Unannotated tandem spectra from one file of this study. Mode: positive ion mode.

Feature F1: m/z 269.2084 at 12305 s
{"mass": [61.040, 73.039, 81.068, 101.956, 167.858, 179.065, 192.142, 251.137, 269.209],
 "y": [68, 33, 9, 21, 25, 21, 58, 43, 100]}

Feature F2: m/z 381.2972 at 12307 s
{"mass": [58.074, 71.086, 73.042, 83.082, 100.908, 123.113, 161.098, 176.927, 212.051, 212.077, 275.195, 275.247, 317.024, 336.040, 337.952, 339.151, 381.297],
 "y": [10, 26, 7, 2, 5, 14, 7, 2, 8, 1, 34, 2, 4, 8, 5, 1, 100]}

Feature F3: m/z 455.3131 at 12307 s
{"mass": [64.977, 90.977, 125.057, 181.077, 208.166, 285.105, 318.790, 320.797, 329.171, 332.828, 354.930, 370.246, 386.904, 387.113, 391.183, 404.099, 437.126, 455.311],
 "y": [8, 5, 7, 1, 6, 2, 16, 4, 15, 3, 2, 5, 4, 10, 1, 6, 5, 100]}

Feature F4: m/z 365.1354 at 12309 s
{"mass": [71.048, 85.028, 91.053, 142.945, 146.981, 165.011, 185.041, 214.150, 228.887, 240.225, 243.096, 262.213, 275.800, 293.858, 297.173, 305.211, 319.785, 365.134],
 "y": [15, 14, 6, 10, 2, 2, 2, 5, 3, 1, 4, 6, 4, 4, 11, 2, 1, 100]}

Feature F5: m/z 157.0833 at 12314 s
{"mass": [46.029, 50.953, 52.947, 73.037, 83.086, 83.929, 85.062, 96.935, 97.941],
 "y": [25, 43, 44, 17, 40, 42, 5, 100, 9]}

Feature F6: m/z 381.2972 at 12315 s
{"mass": [46.064, 73.038, 101.058, 137.093, 157.098, 173.090, 199.003, 259.096, 313.184, 343.228, 363.173, 381.295],
 "y": [13, 11, 5, 2, 1, 8, 3, 1, 24, 1, 12, 100]}

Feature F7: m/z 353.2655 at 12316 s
{"mass": [64.978, 73.040, 73.077, 90.977, 99.114, 121.101, 140.067, 158.961, 168.028, 171.004, 212.822, 219.174, 263.065, 263.796, 308.263, 309.209],
 "y": [49, 100, 3, 36, 9, 24, 60, 32, 4, 59, 10, 14, 5, 24, 44, 9]}

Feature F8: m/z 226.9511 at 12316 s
{"mass": [61.040, 73.039, 83.085, 90.976, 97.100, 107.084, 123.070, 143.050, 151.009, 151.070, 167.015, 197.025],
 "y": [13, 5, 12, 100, 5, 9, 4, 6, 7, 10, 14, 7]}

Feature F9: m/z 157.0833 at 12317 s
{"mass": [46.029, 52.947, 61.041, 67.934, 78.039, 78.949, 83.928, 83.949, 87.991, 96.937, 97.031, 112.968, 142.077],
 "y": [48, 80, 41, 100, 16, 61, 48, 7, 51, 80, 24, 39, 23]}

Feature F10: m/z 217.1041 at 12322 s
{"mass": [55.934, 80.947, 80.974, 84.937, 84.971, 108.900, 111.863, 140.868, 141.048, 142.907, 156.866, 157.865, 184.860, 217.102],
 "y": [19, 79, 7, 76, 6, 15, 6, 10, 7, 18, 65, 26, 27, 100]}

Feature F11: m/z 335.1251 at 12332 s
{"mass": [102.061, 115.957, 134.016, 134.039, 134.056, 149.039, 168.870, 179.064, 179.119, 257.868, 259.000, 303.132, 333.155, 335.125],
 "y": [26, 38, 57, 10, 3, 38, 8, 13, 19, 13, 7, 32, 4, 100]}

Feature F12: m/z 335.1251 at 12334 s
{"mass": [97.065, 122.033, 173.045, 207.100, 214.917, 228.904, 237.242, 241.043, 241.104, 252.872, 257.995, 260.003, 302.912, 303.360, 335.123],
 "y": [15, 13, 27, 10, 26, 18, 21, 15, 1, 7, 4, 21, 6, 6, 100]}

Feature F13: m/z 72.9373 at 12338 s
{"mass": [41.038, 42.033, 43.018, 44.013, 44.050, 44.997, 45.034, 45.769, 55.934, 56.048, 57.059, 70.064, 72.937],
 "y": [25, 22, 15, 6, 78, 10, 75, 3, 30, 9, 20, 3, 100]}

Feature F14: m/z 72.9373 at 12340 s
{"mass": [42.010, 43.016, 43.131, 44.050, 45.016, 45.034, 45.161, 45.174, 55.935, 56.934, 57.034, 72.937],
 "y": [3, 16, 3, 9, 21, 60, 5, 3, 51, 6, 15, 100]}

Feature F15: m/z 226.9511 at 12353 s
{"mass": [43.018, 72.938, 90.977, 106.906, 134.870, 137.008, 151.862, 167.018, 191.003, 197.027],
 "y": [12, 6, 100, 9, 4, 7, 10, 20, 13, 3]}

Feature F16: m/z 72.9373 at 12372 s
{"mass": [45.035, 55.935, 72.937],
 "y": [10, 70, 100]}

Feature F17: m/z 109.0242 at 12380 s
{"mass": [44.992, 45.034, 46.988, 56.991, 59.008, 62.983, 75.003, 76.998, 79.013],
 "y": [6, 5, 100, 5, 33, 5, 4, 64, 10]}

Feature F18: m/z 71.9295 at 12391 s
{"mass": [42.035, 44.050, 55.935, 55.957, 56.050, 57.058, 71.930],
 "y": [21, 14, 76, 20, 4, 10, 100]}

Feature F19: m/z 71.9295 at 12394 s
{"mass": [42.035, 44.050, 55.935, 55.958, 56.049, 57.059, 71.929],
 "y": [13, 13, 36, 12, 2, 4, 100]}

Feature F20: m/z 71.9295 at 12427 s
{"mass": [41.039, 42.035, 44.050, 55.054, 55.935, 55.957, 56.051, 57.059, 70.065, 71.929],
 "y": [3, 8, 4, 4, 62, 4, 4, 7, 4, 100]}

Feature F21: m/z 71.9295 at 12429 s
{"mass": [43.055, 44.050, 53.939, 55.054, 55.935, 55.958, 56.050, 57.058, 71.929],
 "y": [3, 13, 3, 4, 74, 10, 13, 10, 100]}

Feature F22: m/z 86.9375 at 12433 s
{"mass": [40.970, 53.939, 55.935, 56.943, 58.941, 69.934, 70.942, 86.936],
 "y": [4, 6, 18, 32, 12, 100, 80, 5]}

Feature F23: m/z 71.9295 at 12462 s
{"mass": [42.034, 44.050, 55.055, 55.935, 55.956, 56.050, 57.058, 70.065, 71.929],
 "y": [13, 17, 7, 70, 4, 3, 3, 3, 100]}

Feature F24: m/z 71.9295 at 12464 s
{"mass": [42.034, 44.050, 55.055, 55.935, 55.956, 56.050, 57.057, 71.930],
 "y": [6, 15, 5, 73, 5, 4, 11, 100]}

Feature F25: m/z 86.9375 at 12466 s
{"mass": [44.050, 53.940, 55.935, 56.943, 58.941, 69.934, 70.942, 86.936],
 "y": [3, 7, 10, 36, 3, 81, 100, 3]}

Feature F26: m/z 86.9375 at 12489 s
{"mass": [43.018, 44.058, 45.035, 53.940, 55.935, 56.942, 57.933, 69.934, 70.067, 70.942],
 "y": [5, 5, 5, 27, 12, 15, 5, 100, 4, 77]}

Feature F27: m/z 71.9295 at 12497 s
{"mass": [42.034, 42.368, 44.050, 55.055, 55.935, 55.957, 56.050, 57.058, 70.065, 71.929],
 "y": [21, 2, 17, 13, 51, 5, 6, 5, 2, 100]}

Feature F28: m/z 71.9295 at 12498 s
{"mass": [42.034, 43.953, 44.050, 55.054, 55.935, 57.057, 70.066, 71.929],
 "y": [11, 5, 16, 11, 100, 7, 5, 93]}

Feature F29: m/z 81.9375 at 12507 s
{"mass": [41.039, 49.988, 54.041, 67.041, 81.935],
 "y": [74, 30, 43, 100, 10]}

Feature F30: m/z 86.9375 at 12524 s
{"mass": [42.033, 42.967, 44.014, 53.940, 55.934, 56.942, 57.933, 58.066, 58.941, 69.934, 70.942, 86.939],
 "y": [4, 11, 6, 17, 16, 29, 7, 6, 4, 100, 73, 4]}

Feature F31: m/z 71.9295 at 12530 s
{"mass": [41.038, 42.034, 44.050, 55.055, 55.935, 55.956, 56.050, 57.057, 70.065, 71.929],
 "y": [3, 16, 20, 11, 61, 5, 6, 6, 7, 100]}

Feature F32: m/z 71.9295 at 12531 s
{"mass": [42.034, 44.050, 54.035, 55.054, 55.935, 55.958, 56.049, 57.058, 71.930],
 "y": [15, 25, 4, 9, 100, 23, 9, 21, 98]}

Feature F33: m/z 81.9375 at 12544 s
{"mass": [67.042, 80.049],
 "y": [58, 100]}

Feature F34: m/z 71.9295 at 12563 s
{"mass": [42.034, 43.054, 44.050, 55.054, 55.935, 55.957, 56.050, 57.058, 71.929],
 "y": [28, 7, 19, 21, 62, 22, 15, 9, 100]}

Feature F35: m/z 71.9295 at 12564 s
{"mass": [42.034, 43.953, 44.050, 53.039, 53.940, 55.055, 55.840, 55.935, 55.956, 56.049, 57.057, 71.929],
 "y": [34, 12, 28, 4, 4, 16, 3, 100, 31, 10, 47, 69]}

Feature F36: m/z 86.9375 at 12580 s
{"mass": [40.970, 42.965, 44.991, 55.933, 56.942, 57.934, 58.940, 69.934, 70.942],
 "y": [18, 3, 12, 5, 20, 4, 6, 100, 42]}

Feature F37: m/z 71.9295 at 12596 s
{"mass": [40.065, 42.035, 43.954, 44.050, 55.016, 55.054, 55.935, 55.957, 56.050, 56.107, 56.932, 57.057, 70.066, 71.929],
 "y": [2, 12, 9, 44, 3, 14, 46, 17, 13, 2, 2, 25, 11, 100]}

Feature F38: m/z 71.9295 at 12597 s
{"mass": [40.074, 42.034, 43.042, 44.052, 55.018, 55.053, 55.092, 55.935, 55.958, 56.051, 56.962, 57.057, 70.064, 71.929],
 "y": [5, 38, 10, 24, 4, 5, 3, 61, 27, 15, 2, 57, 6, 100]}

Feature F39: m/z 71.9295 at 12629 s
{"mass": [40.200, 42.034, 43.053, 44.050, 55.054, 55.935, 55.957, 56.050, 57.058, 71.929],
 "y": [3, 38, 4, 14, 27, 100, 14, 44, 72, 85]}

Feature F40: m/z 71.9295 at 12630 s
{"mass": [42.034, 44.050, 53.039, 55.054, 55.935, 56.050, 57.058, 70.065, 71.929],
 "y": [89, 49, 7, 38, 79, 8, 50, 12, 100]}

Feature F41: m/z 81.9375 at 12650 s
{"mass": [40.989, 53.939, 53.954, 55.054, 55.933, 56.964, 65.040, 65.062, 67.041, 78.041],
 "y": [17, 57, 8, 100, 72, 44, 85, 4, 43, 25]}

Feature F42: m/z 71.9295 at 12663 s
{"mass": [42.034, 44.050, 55.055, 55.934, 55.957, 56.049, 57.058, 70.065, 71.929],
 "y": [100, 37, 11, 51, 5, 63, 52, 10, 78]}

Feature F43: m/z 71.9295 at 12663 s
{"mass": [42.034, 43.953, 44.013, 44.050, 55.054, 55.935, 55.956, 56.050, 56.570, 57.058, 62.483, 68.593, 70.064, 71.929],
 "y": [100, 12, 5, 40, 24, 77, 16, 63, 4, 41, 5, 6, 7, 100]}

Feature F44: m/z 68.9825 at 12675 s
{"mass": [40.493, 41.038, 42.034, 53.938, 55.934],
 "y": [48, 27, 100, 12, 9]}

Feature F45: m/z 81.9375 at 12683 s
{"mass": [54.034, 66.048, 80.049],
 "y": [100, 75, 19]}

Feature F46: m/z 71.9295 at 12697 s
{"mass": [42.034, 43.040, 43.055, 44.050, 55.055, 55.935, 56.049, 57.058, 70.066, 70.218, 71.929],
 "y": [39, 4, 16, 92, 23, 100, 25, 58, 15, 3, 87]}

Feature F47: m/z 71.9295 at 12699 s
{"mass": [42.034, 44.050, 53.038, 55.020, 55.055, 55.935, 55.956, 56.050, 56.148, 56.902, 57.057, 70.066, 71.930],
 "y": [30, 51, 4, 4, 34, 100, 4, 47, 5, 6, 27, 10, 87]}

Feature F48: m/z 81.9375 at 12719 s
{"mass": [55.934, 56.056, 56.966, 67.043, 81.935],
 "y": [20, 98, 75, 100, 32]}

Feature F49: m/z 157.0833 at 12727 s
{"mass": [44.991, 51.940, 53.939, 56.943, 57.942, 64.950, 70.941, 72.937, 72.966, 82.952, 83.930, 94.947, 96.937, 100.931, 101.932, 112.922, 120.952, 157.082],
 "y": [12, 17, 22, 50, 32, 29, 40, 55, 3, 32, 41, 23, 100, 39, 29, 28, 13, 29]}

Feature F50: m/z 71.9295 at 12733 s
{"mass": [42.034, 43.952, 44.050, 53.039, 55.055, 55.935, 55.957, 56.049, 57.057, 71.930],
 "y": [28, 13, 56, 16, 34, 73, 9, 18, 100, 72]}

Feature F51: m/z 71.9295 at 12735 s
{"mass": [42.034, 44.050, 55.054, 55.935, 55.958, 56.050, 57.057, 70.065, 71.929],
 "y": [100, 62, 6, 90, 24, 37, 51, 10, 56]}

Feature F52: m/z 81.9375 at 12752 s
{"mass": [40.988, 42.035, 49.945, 49.967, 53.937, 55.934, 71.013, 80.051, 81.938],
 "y": [51, 71, 61, 4, 21, 25, 19, 35, 100]}

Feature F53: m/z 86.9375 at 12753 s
{"mass": [40.971, 42.965, 44.992, 53.938, 57.056, 57.931, 69.068, 69.934, 70.941, 86.936],
 "y": [8, 13, 8, 28, 8, 8, 4, 100, 26, 20]}

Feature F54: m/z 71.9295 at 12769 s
{"mass": [40.295, 42.035, 43.953, 44.050, 44.075, 53.039, 55.055, 55.935, 55.957, 56.050, 57.057, 70.066, 71.930],
 "y": [6, 81, 14, 91, 3, 20, 28, 82, 26, 54, 100, 7, 89]}

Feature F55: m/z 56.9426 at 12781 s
{"mass": [42.035, 56.943],
 "y": [4, 100]}

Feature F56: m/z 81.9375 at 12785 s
{"mass": [53.039, 55.935, 64.006, 79.056, 79.943, 79.967, 81.936],
 "y": [34, 100, 9, 19, 83, 6, 22]}

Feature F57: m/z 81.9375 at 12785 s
{"mass": [41.025, 42.033, 67.041, 80.049],
 "y": [10, 82, 100, 30]}

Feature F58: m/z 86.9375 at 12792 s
{"mass": [41.039, 43.054, 44.057, 46.987, 53.940, 55.041, 55.935, 56.943, 69.934, 70.942, 86.937],
 "y": [11, 4, 8, 9, 19, 16, 5, 14, 100, 77, 8]}

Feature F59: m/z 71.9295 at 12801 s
{"mass": [42.034, 43.054, 43.710, 44.050, 55.055, 55.260, 55.384, 55.935, 55.957, 56.049, 57.058, 70.067, 71.929],
 "y": [34, 7, 2, 58, 53, 2, 3, 68, 9, 33, 34, 10, 100]}

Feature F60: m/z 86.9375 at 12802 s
{"mass": [40.969, 41.038, 42.966, 44.992, 53.939, 55.935, 56.942, 69.033, 69.071, 69.935, 70.943],
 "y": [4, 5, 9, 16, 16, 5, 9, 7, 5, 100, 54]}

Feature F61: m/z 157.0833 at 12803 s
{"mass": [40.987, 51.941, 52.949, 53.947, 56.942, 60.985, 71.056, 72.987, 83.930, 84.939, 94.953, 96.938, 120.951, 124.893, 126.931, 128.869, 129.068, 138.961],
 "y": [27, 100, 40, 53, 15, 24, 15, 31, 73, 58, 25, 72, 93, 15, 33, 18, 20, 29]}

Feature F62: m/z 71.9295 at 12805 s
{"mass": [42.034, 44.050, 55.055, 55.935, 55.956, 56.050, 57.058, 71.929],
 "y": [81, 59, 41, 57, 7, 57, 65, 100]}

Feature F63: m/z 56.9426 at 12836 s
{"mass": [42.022, 56.943],
 "y": [2, 100]}

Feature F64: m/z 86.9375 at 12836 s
{"mass": [40.971, 42.965, 44.050, 53.940, 55.936, 56.943, 57.988, 58.061, 69.934, 70.942, 72.002, 86.935],
 "y": [8, 5, 29, 23, 18, 22, 28, 15, 49, 100, 6, 9]}

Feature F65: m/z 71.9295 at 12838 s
{"mass": [40.104, 42.034, 44.049, 55.054, 55.935, 55.957, 56.049, 57.057, 70.066, 71.930],
 "y": [11, 94, 28, 13, 54, 23, 42, 100, 22, 64]}

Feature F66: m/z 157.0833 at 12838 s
{"mass": [52.948, 55.934, 64.949, 65.945, 70.942, 70.957, 72.986, 83.929, 95.911, 96.939, 97.952, 112.899, 116.977, 120.939, 138.956],
 "y": [100, 7, 30, 33, 4, 5, 32, 17, 7, 37, 21, 13, 6, 24, 5]}

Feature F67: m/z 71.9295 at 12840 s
{"mass": [40.069, 42.034, 44.050, 53.039, 55.053, 55.935, 55.957, 56.050, 57.058, 57.600, 71.929],
 "y": [5, 88, 53, 21, 24, 100, 17, 48, 80, 3, 92]}

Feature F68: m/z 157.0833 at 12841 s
{"mass": [43.052, 52.948, 53.049, 68.933, 68.971, 70.942, 71.962, 72.939, 72.986, 82.940, 83.929, 87.942, 94.960, 96.921, 96.934, 100.932, 120.949, 138.897],
 "y": [36, 68, 15, 21, 29, 20, 14, 12, 41, 43, 100, 27, 13, 29, 46, 44, 18, 28]}

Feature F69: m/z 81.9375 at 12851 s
{"mass": [62.961, 62.994, 65.039],
 "y": [100, 4, 33]}

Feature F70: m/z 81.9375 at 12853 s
{"mass": [41.027, 42.034, 53.939, 54.041, 55.934, 67.042],
 "y": [8, 64, 25, 33, 5, 100]}

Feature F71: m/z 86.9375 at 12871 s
{"mass": [41.038, 45.036, 53.940, 55.934, 56.942, 58.060, 69.934, 70.942],
 "y": [5, 8, 13, 7, 31, 8, 100, 21]}

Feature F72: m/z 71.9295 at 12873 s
{"mass": [42.034, 44.050, 53.039, 54.034, 55.018, 55.054, 55.935, 55.957, 56.050, 57.058, 71.930],
 "y": [72, 19, 5, 7, 10, 16, 68, 18, 21, 25, 100]}

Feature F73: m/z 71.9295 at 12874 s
{"mass": [42.034, 44.050, 55.054, 55.935, 56.048, 57.057, 70.066, 71.930],
 "y": [71, 100, 33, 41, 8, 39, 26, 45]}

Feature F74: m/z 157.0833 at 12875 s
{"mass": [52.948, 53.939, 56.940, 69.950, 72.938, 72.986, 81.947, 83.930, 85.927, 86.943, 92.967, 96.937, 96.959, 111.098, 111.132, 130.063, 132.074, 138.951],
 "y": [79, 8, 12, 15, 34, 8, 22, 4, 19, 30, 4, 100, 16, 46, 4, 6, 3, 18]}

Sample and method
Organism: Homo sapiens
Mass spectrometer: 6545 Q-TOF LC/MS
Study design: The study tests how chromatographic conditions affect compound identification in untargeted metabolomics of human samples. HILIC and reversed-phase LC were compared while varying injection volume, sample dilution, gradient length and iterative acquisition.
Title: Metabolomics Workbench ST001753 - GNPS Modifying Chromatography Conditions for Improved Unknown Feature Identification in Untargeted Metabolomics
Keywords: GNPS
Accession: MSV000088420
